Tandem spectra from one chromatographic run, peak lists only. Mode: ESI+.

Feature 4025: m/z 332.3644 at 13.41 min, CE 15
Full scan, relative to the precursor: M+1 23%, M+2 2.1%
**Vs (>50%)** 332.3641
**S (15-50%)** 91.0623; 240.2922
**M (4-15%)** 241.2970
**W (<4%)** 296.0858

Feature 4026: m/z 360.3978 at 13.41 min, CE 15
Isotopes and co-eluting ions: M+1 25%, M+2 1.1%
**Vs (>50%)** 360.3974
**S (15-50%)** 91.0618; 268.3256; 269.3284
**W (<4%)** 92.0633; 131.0856; 163.1067; 197.1250; 202.1034; 216.7844; 217.1096; 245.9402; 258.2188; 270.0903; 275.1411; 306.2509; 326.2631; 342.2802

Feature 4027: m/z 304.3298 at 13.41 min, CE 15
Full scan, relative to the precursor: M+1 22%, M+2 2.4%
**Vs (>50%)** 212.2580; 304.3304
**S (15-50%)** 71.0539; 91.0633
**M (4-15%)** 119.0977; 126.1033; 157.0889; 246.1681; 250.1715; 250.8050; 290.2140
**W (<4%)** 116.0263; 175.1392; 185.0980; 196.9868; 235.0929; 288.2166

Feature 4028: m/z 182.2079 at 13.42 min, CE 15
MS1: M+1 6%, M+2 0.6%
**Vs (>50%)** 109.9691; 115.9183; 142.1150; 152.0800; 168.0614; 182.2062
**S (15-50%)** 100.1235; 110.9090; 123.0660; 166.1375

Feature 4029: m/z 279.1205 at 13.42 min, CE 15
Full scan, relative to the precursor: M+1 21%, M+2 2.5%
**Vs (>50%)** 201.0649; 279.1192
**S (15-50%)** 183.0574; 202.0699
**M (4-15%)** 84.0861; 97.0878; 103.0693; 123.0125; 125.0819; 173.0660; 183.0514; 200.9270; 203.0753; 220.1875; 238.8621; 244.9438; 252.1659; 262.9497

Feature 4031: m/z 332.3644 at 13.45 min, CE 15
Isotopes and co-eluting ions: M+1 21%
**Vs (>50%)** 332.3643
**S (15-50%)** 91.0630; 240.2921
**M (4-15%)** 241.2971
**W (<4%)** 92.0668

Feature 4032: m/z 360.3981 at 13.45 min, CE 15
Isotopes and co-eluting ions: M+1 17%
**Vs (>50%)** 360.3970
**S (15-50%)** 268.3257
**M (4-15%)** 91.0624; 268.3343; 269.3277
**W (<4%)** 108.0897; 115.0659; 146.0597; 214.9634; 344.2180

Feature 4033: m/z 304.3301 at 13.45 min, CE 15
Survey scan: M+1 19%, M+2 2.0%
**Vs (>50%)** 91.0623; 212.2564; 304.3302
**M (4-15%)** 112.1189; 120.0868; 145.1148; 152.0744; 156.9759; 205.1296; 206.1028; 213.2619; 229.0668; 233.0918; 251.0135; 276.2007; 287.1055; 288.1533; 289.2169

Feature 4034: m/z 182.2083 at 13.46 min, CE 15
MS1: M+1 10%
**Vs (>50%)** 100.1200; 120.0925; 137.1206; 139.0974
**S (15-50%)** 121.0749; 124.1264; 132.0391; 182.2044

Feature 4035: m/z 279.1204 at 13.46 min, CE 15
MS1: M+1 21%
**Vs (>50%)** 201.0659; 279.1211
**S (15-50%)** 173.0690
**M (4-15%)** 98.1037; 105.0757; 137.0192; 154.0914; 170.0424; 171.0529; 182.1266; 183.0506; 202.0699; 218.9369
**W (<4%)** 128.0726; 174.0707; 202.9224; 242.9773; 245.2495

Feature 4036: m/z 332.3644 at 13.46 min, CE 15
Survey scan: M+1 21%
**Vs (>50%)** 240.2921; 332.3640
**S (15-50%)** 91.0625
**M (4-15%)** 241.2941
**W (<4%)** 92.0666

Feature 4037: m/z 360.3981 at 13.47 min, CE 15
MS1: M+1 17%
**Vs (>50%)** 360.3983
**S (15-50%)** 268.3257
**M (4-15%)** 91.0617; 269.3256
**W (<4%)** 97.0747; 136.1253; 178.1392; 195.1168; 196.0951; 236.2613; 265.1257; 270.2650; 290.0091; 293.8299; 346.2728

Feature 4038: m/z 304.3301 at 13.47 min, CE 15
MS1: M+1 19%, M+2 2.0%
**Vs (>50%)** 212.2584; 304.3298
**S (15-50%)** 91.0620
**M (4-15%)** 58.0699; 99.0652; 121.1036; 214.2591; 226.1418; 246.1522
**W (<4%)** 65.0459; 92.0634; 105.9828; 149.1202; 156.1912; 205.1862; 213.1502; 213.2590; 226.1867

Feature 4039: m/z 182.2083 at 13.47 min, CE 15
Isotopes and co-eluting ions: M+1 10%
**Vs (>50%)** 54.9889; 100.1222; 108.0776; 109.0840; 122.1265; 155.0784; 164.0617
**S (15-50%)** 80.0584; 165.1146; 182.2094

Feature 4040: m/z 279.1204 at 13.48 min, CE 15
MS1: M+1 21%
**Vs (>50%)** 201.0656; 279.1214
**M (4-15%)** 135.1323; 141.0795; 142.0863; 152.0852; 154.0901; 165.0857; 171.0529; 202.0677; 220.9427
**W (<4%)** 154.0941; 173.0684; 252.1224; 262.9555

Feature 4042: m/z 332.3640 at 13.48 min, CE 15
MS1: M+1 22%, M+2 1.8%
**Vs (>50%)** 240.2926; 332.3648
**S (15-50%)** 91.0624
**M (4-15%)** 241.2935; 241.2993
**W (<4%)** 221.2601

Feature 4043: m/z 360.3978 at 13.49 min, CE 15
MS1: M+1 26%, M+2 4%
**Vs (>50%)** 360.3979
**S (15-50%)** 91.0626; 240.0586; 268.3260; 269.3264
**M (4-15%)** 65.0461; 101.9124; 271.2720; 339.2174
**W (<4%)** 128.0832; 165.0569; 269.2882; 269.3355; 270.2682; 314.2714; 322.6964; 324.8986; 330.2583

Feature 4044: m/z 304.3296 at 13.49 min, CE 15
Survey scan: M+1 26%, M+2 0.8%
**Vs (>50%)** 212.2576; 304.3299
**S (15-50%)** 91.0621; 142.9066
**M (4-15%)** 77.9082; 109.0742; 138.1344; 213.2678; 243.0250
**W (<4%)** 136.1146; 159.0670; 201.1810; 225.1235; 231.1823; 238.1228; 248.1871; 276.1157; 288.1844

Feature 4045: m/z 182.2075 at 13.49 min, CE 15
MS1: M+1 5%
**Vs (>50%)** 83.0920; 124.0720; 137.1214; 139.0981; 155.1307
**S (15-50%)** 109.1240; 135.1172; 182.2071

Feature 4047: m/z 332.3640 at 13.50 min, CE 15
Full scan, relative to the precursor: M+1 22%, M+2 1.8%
**Vs (>50%)** 332.3633
**S (15-50%)** 91.0627; 240.2921
**M (4-15%)** 241.2944; 326.0661
**W (<4%)** 92.0658

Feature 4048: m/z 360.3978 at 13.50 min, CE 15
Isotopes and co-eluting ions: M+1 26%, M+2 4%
**Vs (>50%)** 268.3251; 360.3987
**M (4-15%)** 91.0624; 269.3289
**W (<4%)** 170.1119; 212.1028; 228.8421; 268.3026; 305.1891; 346.2563

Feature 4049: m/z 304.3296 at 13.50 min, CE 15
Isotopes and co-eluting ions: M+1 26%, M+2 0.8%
**Vs (>50%)** 212.2565; 304.3314
**S (15-50%)** 91.0623
**M (4-15%)** 146.1125; 197.1556; 213.8689; 222.9772; 290.2364
**W (<4%)** 92.0653; 97.1094; 135.0943; 160.1257; 191.1045; 213.2621; 240.9746; 245.0874; 302.3731

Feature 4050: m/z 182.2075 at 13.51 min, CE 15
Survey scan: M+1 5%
**Vs (>50%)** 125.0252
**S (15-50%)** 83.0916; 147.0382; 150.0516; 182.2092
**M (4-15%)** 94.9146

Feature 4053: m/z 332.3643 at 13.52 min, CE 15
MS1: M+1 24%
**Vs (>50%)** 332.3639
**S (15-50%)** 91.0629; 240.2920
**W (<4%)** 74.9206; 79.9158; 92.0657; 111.0426; 175.1711; 181.1067; 186.2193; 241.2936; 241.2994

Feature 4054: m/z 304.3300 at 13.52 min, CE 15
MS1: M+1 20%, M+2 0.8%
**Vs (>50%)** 304.3281
**S (15-50%)** 91.0637; 212.2574; 236.8314
**M (4-15%)** 100.0874; 127.0057; 147.1022; 175.1249; 200.9565; 212.2526; 213.2622; 213.2681; 225.1223; 282.1039
**W (<4%)** 124.0232; 217.1674; 286.2657; 289.0905

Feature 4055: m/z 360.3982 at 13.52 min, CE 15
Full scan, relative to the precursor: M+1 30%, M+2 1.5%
**Vs (>50%)** 268.3267; 360.3977
**M (4-15%)** 91.0636; 269.3250
**W (<4%)** 84.0885; 132.0868; 207.1365; 219.1579; 225.9612; 254.7447; 268.9474; 269.3336; 340.7917

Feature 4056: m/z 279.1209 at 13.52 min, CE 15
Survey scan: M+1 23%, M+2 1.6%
**Vs (>50%)** 201.0666; 279.1207
**S (15-50%)** 243.0914
**M (4-15%)** 128.0754; 129.0820; 133.0343; 141.0822; 171.0509; 173.0676; 173.0826; 183.0560; 201.9248; 202.0704; 202.1370; 206.1033; 218.9409; 241.1460; 262.2084

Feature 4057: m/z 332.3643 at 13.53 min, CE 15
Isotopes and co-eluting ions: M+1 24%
**Vs (>50%)** 240.2925; 332.3637
**S (15-50%)** 91.0623
**M (4-15%)** 241.2960
**W (<4%)** 145.0540; 241.2904

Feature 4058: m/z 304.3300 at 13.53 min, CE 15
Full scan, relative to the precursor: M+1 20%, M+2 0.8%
**Vs (>50%)** 91.0631; 212.2571; 304.3315
**M (4-15%)** 58.0719; 84.0518; 92.0656; 97.0728; 144.0956; 213.2579; 213.2654; 232.2852; 242.1024; 277.1316; 298.2408
**W (<4%)** 127.0496; 214.2686; 237.1626; 286.0362

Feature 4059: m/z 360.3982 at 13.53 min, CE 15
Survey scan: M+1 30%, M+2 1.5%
**Vs (>50%)** 360.3974
**S (15-50%)** 268.3249
**M (4-15%)** 91.0635; 244.9367; 269.3316
**W (<4%)** 72.0898; 81.0512; 184.1172; 204.2153; 226.2438; 254.1276; 269.3238; 269.8535; 279.2355; 295.9709; 305.1284; 319.1635; 344.2384

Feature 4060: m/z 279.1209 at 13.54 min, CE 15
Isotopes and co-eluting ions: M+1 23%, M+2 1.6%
**Vs (>50%)** 201.0661; 279.1217
**S (15-50%)** 173.0680
**M (4-15%)** 55.0604; 128.0733; 134.0395; 161.2115; 175.0759; 178.1414; 202.0686; 203.0722; 249.0108; 264.1835; 265.0430
**W (<4%)** 77.0425; 77.0463; 199.1401; 265.1861

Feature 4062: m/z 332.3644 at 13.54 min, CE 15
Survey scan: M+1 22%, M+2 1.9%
**Vs (>50%)** 332.3644
**S (15-50%)** 91.0624; 240.2924
**M (4-15%)** 173.1451; 241.2934
**W (<4%)** 58.0702; 92.0666; 133.8726; 170.2163; 196.9009; 241.3000; 248.9590; 252.9676; 269.9772; 293.7181

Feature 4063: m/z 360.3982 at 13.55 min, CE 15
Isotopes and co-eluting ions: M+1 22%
**Vs (>50%)** 268.3260; 360.3989
**S (15-50%)** 91.0624
**M (4-15%)** 65.0429; 220.1942; 227.0304; 241.0326; 269.3316
**W (<4%)** 151.1279; 196.8709; 198.9333; 226.0868; 243.1133; 255.1216; 283.1673; 287.0901; 290.3527; 325.7064

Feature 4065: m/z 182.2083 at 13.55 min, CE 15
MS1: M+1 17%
**Vs (>50%)** 99.4926
**M (4-15%)** 182.2086
**W (<4%)** 99.5331; 133.6394

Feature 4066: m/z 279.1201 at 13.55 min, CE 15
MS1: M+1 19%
**Vs (>50%)** 201.0650; 279.1224
**S (15-50%)** 202.0676
**M (4-15%)** 123.0116; 127.0650; 133.0353; 171.0528; 176.1269; 178.0641; 180.9195; 192.0837; 200.9254; 202.9297; 218.9419; 274.8505
**W (<4%)** 77.0425; 123.0973; 173.0663

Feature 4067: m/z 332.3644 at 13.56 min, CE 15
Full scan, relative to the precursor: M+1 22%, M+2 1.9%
**Vs (>50%)** 240.2925; 332.3638
**S (15-50%)** 91.0624
**M (4-15%)** 241.2961
**W (<4%)** 92.0648

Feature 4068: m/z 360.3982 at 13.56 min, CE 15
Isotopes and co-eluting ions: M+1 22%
**Vs (>50%)** 360.3974
**S (15-50%)** 91.0624; 268.3282
**M (4-15%)** 269.3293; 270.3289
**W (<4%)** 92.0653; 97.1094; 105.0780; 254.1238; 254.2682; 264.2615; 269.3205; 303.9221; 325.9864

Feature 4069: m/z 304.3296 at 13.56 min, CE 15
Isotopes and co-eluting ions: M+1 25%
**Vs (>50%)** 212.2572; 304.3300
**S (15-50%)** 91.0624
**M (4-15%)** 154.0878; 213.2545; 213.2628; 290.2382
**W (<4%)** 86.0676; 92.0667; 93.0789; 125.0354; 133.1125; 141.0811; 226.9544; 228.2084; 230.1034; 244.0998; 263.1404

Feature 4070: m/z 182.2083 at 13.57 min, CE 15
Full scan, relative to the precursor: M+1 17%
**Vs (>50%)** 137.0858; 164.1326
**S (15-50%)** 95.0654; 95.0697; 96.9727; 106.0746; 126.1613; 180.0881

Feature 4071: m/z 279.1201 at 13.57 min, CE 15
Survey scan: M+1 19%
**Vs (>50%)** 201.0678; 279.1232
**S (15-50%)** 163.9528; 201.0614; 202.0721
**M (4-15%)** 72.0886; 77.0453; 82.0708; 109.1122; 129.0816; 136.1253; 170.0440; 170.0509; 170.0665; 171.0500; 173.0701; 183.0531; 233.0912

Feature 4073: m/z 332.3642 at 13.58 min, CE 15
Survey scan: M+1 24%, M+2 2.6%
**Vs (>50%)** 240.2914; 332.3637
**S (15-50%)** 91.0627
**M (4-15%)** 162.0973; 241.2955
**W (<4%)** 84.9437; 90.0630; 92.0648; 94.0854; 130.9383; 307.2347; 319.2371

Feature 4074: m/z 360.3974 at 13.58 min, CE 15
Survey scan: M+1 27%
**Vs (>50%)** 360.3998
**S (15-50%)** 91.0625; 268.3261
**M (4-15%)** 227.2238; 230.9388; 269.3299
**W (<4%)** 92.0633; 93.0784; 135.0918; 169.1174; 174.0907; 208.1650; 268.7466; 269.3378; 270.2610; 273.1303; 278.9136; 353.0705

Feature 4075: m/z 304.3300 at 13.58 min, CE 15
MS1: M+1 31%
**Vs (>50%)** 304.3298
**S (15-50%)** 91.0618; 212.2601
**M (4-15%)** 149.0465; 213.1534; 213.2647; 289.2478
**W (<4%)** 116.0686; 143.1511; 179.1060; 184.0615; 191.1445; 211.0986; 213.2590; 224.0538; 241.2191; 256.8142; 269.0114

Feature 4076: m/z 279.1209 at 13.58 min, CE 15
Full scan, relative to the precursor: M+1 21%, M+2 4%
**Vs (>50%)** 201.0649; 279.1201
**S (15-50%)** 70.9537; 173.0683; 256.0661
**M (4-15%)** 74.9086; 120.9488; 133.0336; 147.1066; 153.1178; 160.1112; 161.1314; 171.0529; 183.0518; 202.0656; 236.2466; 263.1991; 263.2115

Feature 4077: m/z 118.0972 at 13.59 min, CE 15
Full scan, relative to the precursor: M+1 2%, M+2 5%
**Vs (>50%)** 118.0961

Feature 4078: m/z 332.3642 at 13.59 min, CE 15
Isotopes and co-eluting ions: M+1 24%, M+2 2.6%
**Vs (>50%)** 332.3640
**S (15-50%)** 91.0625; 240.2924
**M (4-15%)** 241.2963

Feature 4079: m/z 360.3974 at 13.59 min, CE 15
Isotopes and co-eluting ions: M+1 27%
**Vs (>50%)** 360.3976
**S (15-50%)** 268.3258
**M (4-15%)** 91.0627; 254.2746; 269.3344; 311.2050
**W (<4%)** 130.1713; 168.0984; 196.0958; 203.0452; 244.1623; 269.0157; 269.3227; 270.3294; 288.0732; 302.3011; 305.1846; 353.9410

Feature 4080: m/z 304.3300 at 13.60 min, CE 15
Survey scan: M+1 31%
**Vs (>50%)** 91.0631; 212.2575; 304.3277
**S (15-50%)** 213.2606
**M (4-15%)** 58.0688; 92.0654; 93.0787; 146.0438; 159.1192; 220.9362; 225.9539; 245.1537; 252.2536; 256.2980; 256.9677; 289.1288; 290.1802; 290.2400

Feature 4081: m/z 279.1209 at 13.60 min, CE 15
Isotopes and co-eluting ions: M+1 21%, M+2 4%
**Vs (>50%)** 201.0669
**S (15-50%)** 173.0679; 279.1203
**M (4-15%)** 77.0473; 123.0088; 128.0733; 147.0494; 151.0996; 154.0946; 158.9667; 171.0518; 196.0932; 203.0742; 215.8232; 261.2242; 265.1835
**W (<4%)** 173.0604; 261.1901

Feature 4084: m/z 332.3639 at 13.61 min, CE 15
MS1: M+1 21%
**Vs (>50%)** 332.3646
**S (15-50%)** 91.0623; 240.2919
**M (4-15%)** 241.2924
**W (<4%)** 64.9428; 69.9516; 92.0668; 112.1242; 241.3000; 260.2125; 263.1180

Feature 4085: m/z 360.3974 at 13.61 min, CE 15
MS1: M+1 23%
**Vs (>50%)** 268.3249; 360.3981
**S (15-50%)** 91.0630
**M (4-15%)** 83.0582; 187.1324; 191.9030; 269.3329; 284.3368
**W (<4%)** 144.0694; 146.1098; 155.9424; 183.0629; 216.2569; 240.2491; 254.2705; 272.9592; 306.1898; 342.1647

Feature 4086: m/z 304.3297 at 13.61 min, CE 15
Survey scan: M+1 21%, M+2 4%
**Vs (>50%)** 212.2570; 304.3302
**S (15-50%)** 91.0630
**M (4-15%)** 112.1210; 172.1289; 213.2588; 244.9396; 257.9679; 263.1662; 264.1516; 274.1376; 281.8945
**W (<4%)** 134.1004; 147.1030; 158.1034; 200.9297; 209.9584; 269.1053

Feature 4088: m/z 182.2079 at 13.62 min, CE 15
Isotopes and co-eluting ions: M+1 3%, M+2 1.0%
**Vs (>50%)** 87.9620; 131.0726; 137.1193; 142.0928; 165.1163

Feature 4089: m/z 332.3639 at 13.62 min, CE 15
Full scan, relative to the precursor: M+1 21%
**Vs (>50%)** 240.2917; 332.3643
**S (15-50%)** 91.0627
**M (4-15%)** 241.2950

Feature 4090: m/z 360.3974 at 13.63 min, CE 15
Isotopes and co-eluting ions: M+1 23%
**Vs (>50%)** 360.3982
**S (15-50%)** 91.0620; 268.3264
**M (4-15%)** 92.0661; 269.3293
**W (<4%)** 107.0940; 117.0496; 207.0976; 224.1970; 231.9639; 232.9536; 270.2715; 282.7230; 329.2542; 342.9538; 346.2729

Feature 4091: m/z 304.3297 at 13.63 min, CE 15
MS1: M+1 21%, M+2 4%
**Vs (>50%)** 212.2583; 304.3313
**S (15-50%)** 91.0623; 296.3526
**M (4-15%)** 58.0707; 204.0535; 211.0795; 213.2632; 228.8054; 261.8246
**W (<4%)** 175.1483; 178.1413; 290.2058

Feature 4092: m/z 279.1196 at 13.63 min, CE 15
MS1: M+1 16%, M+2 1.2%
**Vs (>50%)** 201.0654
**S (15-50%)** 171.0525; 279.1213
**M (4-15%)** 123.0105; 128.0745; 152.0987; 173.0627; 173.0683; 183.0540; 201.1221; 202.0673; 208.0922; 218.9420
**W (<4%)** 136.1252; 159.0531; 219.9367; 263.1687

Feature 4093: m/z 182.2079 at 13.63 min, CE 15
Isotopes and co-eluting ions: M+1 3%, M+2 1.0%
**Vs (>50%)** 67.0361; 95.0697; 101.0461; 127.0650; 182.2092
**S (15-50%)** 152.0771

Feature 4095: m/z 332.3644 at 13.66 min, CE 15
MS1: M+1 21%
**Vs (>50%)** 332.3634
**S (15-50%)** 91.0626; 240.2924
**M (4-15%)** 241.2950
**W (<4%)** 208.7843; 271.8422; 279.0710; 329.3930

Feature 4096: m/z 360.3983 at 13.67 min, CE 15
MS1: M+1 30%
**Vs (>50%)** 360.3982
**S (15-50%)** 91.0623; 268.3275
**M (4-15%)** 52.0250; 269.3290
**W (<4%)** 92.0643; 129.0019; 152.0856; 157.1128; 192.0984; 211.8129; 298.1503; 303.9067; 306.3562; 313.1762; 354.4305

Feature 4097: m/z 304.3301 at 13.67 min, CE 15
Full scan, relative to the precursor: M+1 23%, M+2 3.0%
**Vs (>50%)** 212.2584; 304.3307
**S (15-50%)** 91.0626
**M (4-15%)** 58.0700; 134.1098; 172.1294; 213.2639; 218.1689; 265.9922
**W (<4%)** 79.0602; 107.0959; 112.1212; 142.0641; 154.1007; 202.1265; 213.2556; 244.9267; 297.0032

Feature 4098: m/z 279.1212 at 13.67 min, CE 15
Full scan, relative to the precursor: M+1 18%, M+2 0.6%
**Vs (>50%)** 201.0650
**S (15-50%)** 173.0679; 202.0684; 276.8004; 279.1195; 279.1251
**M (4-15%)** 77.0463; 129.0809; 138.9632; 146.1123; 180.9265; 183.0499; 183.0566; 190.1027; 200.0620; 200.9265; 203.0705; 218.9459

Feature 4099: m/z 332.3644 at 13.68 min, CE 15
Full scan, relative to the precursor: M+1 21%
**Vs (>50%)** 240.2921; 332.3635
**S (15-50%)** 91.0623; 241.2948
**W (<4%)** 92.0658

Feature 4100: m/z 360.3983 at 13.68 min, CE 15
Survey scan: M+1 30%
**Vs (>50%)** 360.3988
**S (15-50%)** 91.0623; 268.3263
**M (4-15%)** 263.1575; 269.3327; 270.2694
**W (<4%)** 81.0772; 136.1297; 190.1298; 240.9815; 257.1891; 269.3248; 270.3294; 284.2304; 305.1815; 333.2321; 343.2083; 345.2240

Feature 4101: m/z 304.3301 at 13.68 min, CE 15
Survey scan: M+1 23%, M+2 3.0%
**Vs (>50%)** 91.0624; 212.2569; 304.3292
**M (4-15%)** 109.0787; 149.1346; 208.1010; 225.9580
**W (<4%)** 96.0893; 107.0937; 137.0940; 147.1168; 195.9573; 214.1087; 217.0003; 227.8933; 230.1399; 234.0178; 242.7934

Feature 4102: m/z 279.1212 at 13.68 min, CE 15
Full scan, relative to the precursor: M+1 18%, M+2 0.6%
**Vs (>50%)** 201.0645; 279.1223
**S (15-50%)** 171.0520; 201.0687
**M (4-15%)** 117.0677; 123.0089; 133.0319; 173.0661; 174.0728; 183.0554; 200.9238; 202.0700; 202.1454; 213.1476; 219.0724; 220.9362; 260.9958; 273.7312

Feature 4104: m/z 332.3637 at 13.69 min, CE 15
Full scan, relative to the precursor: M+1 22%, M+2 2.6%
**Vs (>50%)** 332.3645
**S (15-50%)** 91.0623; 240.2922
**M (4-15%)** 61.9994; 162.9929; 241.2946
**W (<4%)** 57.0468; 61.0145; 123.9093; 173.8111; 188.8259; 202.0759

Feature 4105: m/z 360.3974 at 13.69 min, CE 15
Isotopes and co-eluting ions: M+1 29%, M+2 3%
**Vs (>50%)** 360.3982
**S (15-50%)** 91.0631; 268.3254
**M (4-15%)** 249.2971; 254.1749; 268.3302; 269.3296
**W (<4%)** 90.9884; 133.1150; 162.0692; 219.9242; 226.1199; 238.0690; 271.8940; 276.1993; 292.0739; 345.6915; 356.2362

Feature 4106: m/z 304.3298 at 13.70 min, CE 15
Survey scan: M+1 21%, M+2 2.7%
**Vs (>50%)** 212.2577; 304.3303
**S (15-50%)** 91.0627
**M (4-15%)** 158.1131; 213.2616; 269.9917
**W (<4%)** 58.0697; 125.1072; 145.1165; 150.1203; 157.1157; 227.1573; 228.0370; 240.9710; 251.1884; 278.1910; 285.9955

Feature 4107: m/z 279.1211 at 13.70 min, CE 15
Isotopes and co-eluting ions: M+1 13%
**Vs (>50%)** 201.0653; 279.1184
**S (15-50%)** 171.0518; 173.0677; 174.0723; 183.0549; 202.0681; 247.8251; 279.1250
**M (4-15%)** 77.0462; 95.0121; 128.0771; 166.1380; 172.0491; 204.1901; 216.1635; 232.1204; 265.1757

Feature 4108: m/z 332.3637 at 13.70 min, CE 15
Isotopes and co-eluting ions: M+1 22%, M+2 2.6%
**Vs (>50%)** 240.2921; 332.3635
**S (15-50%)** 91.0625
**M (4-15%)** 241.2962
**W (<4%)** 92.0654

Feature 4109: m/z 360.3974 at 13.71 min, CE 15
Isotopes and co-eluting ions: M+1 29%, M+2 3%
**Vs (>50%)** 268.3257; 360.3978
**M (4-15%)** 91.0625; 209.1358; 269.3280
**W (<4%)** 92.0666; 117.0811; 139.1357; 222.1463; 267.8986; 343.1588

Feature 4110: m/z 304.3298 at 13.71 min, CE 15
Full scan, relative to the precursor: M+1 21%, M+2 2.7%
**Vs (>50%)** 304.3298
**S (15-50%)** 91.0620; 197.8191; 212.2566
**M (4-15%)** 69.0383; 94.0824; 129.0809; 212.2402; 212.2640; 213.2598
**W (<4%)** 135.1020; 138.9629; 164.9456; 212.1278; 247.0670; 270.9873; 277.2087; 290.1968

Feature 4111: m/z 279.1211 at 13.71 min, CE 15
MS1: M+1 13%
**Vs (>50%)** 201.0656; 279.1225
**M (4-15%)** 129.0818; 152.1347; 171.0518; 172.1315; 173.0689; 173.0739; 183.0555; 194.0151; 202.0697
**W (<4%)** 123.0101; 124.0146; 159.1303; 165.0939; 235.2076; 247.1311

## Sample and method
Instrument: Waters SYNAPT G2-S
